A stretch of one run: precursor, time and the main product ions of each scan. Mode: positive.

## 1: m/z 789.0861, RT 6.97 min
very strong [over 50%]	184.073
strong [20 to 50%]	185.076
medium [5 to 20%]	186.078	774.605	786.608
weak [up to 5%]	124.999	786.097

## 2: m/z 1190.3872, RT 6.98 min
very strong [over 50%]	786.603	808.584	1190.391
medium [5 to 20%]	749.513	787.602
weak [up to 5%]	184.073	625.519	774.605	788.599	809.580	809.610	811.602	812.616	834.606

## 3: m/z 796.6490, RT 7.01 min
very strong [over 50%]	184.073	607.567
strong [20 to 50%]	737.510
medium [5 to 20%]	591.536	613.518	779.579
weak [up to 5%]	655.559	794.069

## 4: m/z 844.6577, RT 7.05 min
very strong [over 50%]	786.601
medium [5 to 20%]	184.073

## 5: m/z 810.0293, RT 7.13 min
very strong [over 50%]	184.072	784.584	785.586
medium [5 to 20%]	579.534	626.519	651.539	725.506	726.519	750.511	762.611	763.608	764.600	775.522	776.531

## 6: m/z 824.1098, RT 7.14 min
very strong [over 50%]	184.072
medium [5 to 20%]	812.620	813.615	824.103
weak [up to 5%]	124.999	185.074	640.540	651.524	764.525	765.614	775.527	776.545	784.592	821.975

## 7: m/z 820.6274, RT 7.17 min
very strong [over 50%]	762.603	820.629
medium [5 to 20%]	184.073

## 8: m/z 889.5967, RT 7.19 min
very strong [over 50%]	184.074	219.174	799.514	807.636
strong [20 to 50%]	686.379	743.454	788.621	802.627	829.490
medium [5 to 20%]	362.167	624.579	748.545	801.633	829.453

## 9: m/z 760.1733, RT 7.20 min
very strong [over 50%]	184.072
weak [up to 5%]	124.999	185.077	741.616	758.151

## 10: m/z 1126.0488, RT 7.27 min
very strong [over 50%]	574.521	1126.057
medium [5 to 20%]	788.630
weak [up to 5%]	742.514	742.573	789.594	789.632	810.614

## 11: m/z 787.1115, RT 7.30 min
very strong [over 50%]	184.073
medium [5 to 20%]	185.076
weak [up to 5%]	86.098	125.000	186.077	768.650	784.146

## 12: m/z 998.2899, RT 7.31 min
very strong [over 50%]	998.298
strong [20 to 50%]	371.101	579.543	720.554
medium [5 to 20%]	281.054	341.017	355.072	429.089	445.122	810.597	963.266
weak [up to 5%]	221.089	503.113	812.608

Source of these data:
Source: Mus musculus
Study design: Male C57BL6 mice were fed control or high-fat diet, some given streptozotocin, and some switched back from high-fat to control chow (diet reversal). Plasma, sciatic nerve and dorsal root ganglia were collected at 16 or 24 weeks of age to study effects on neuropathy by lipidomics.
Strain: C57BL/6
Treatment: control diet
Time: 24 weeks of age
Material: plasma
Project: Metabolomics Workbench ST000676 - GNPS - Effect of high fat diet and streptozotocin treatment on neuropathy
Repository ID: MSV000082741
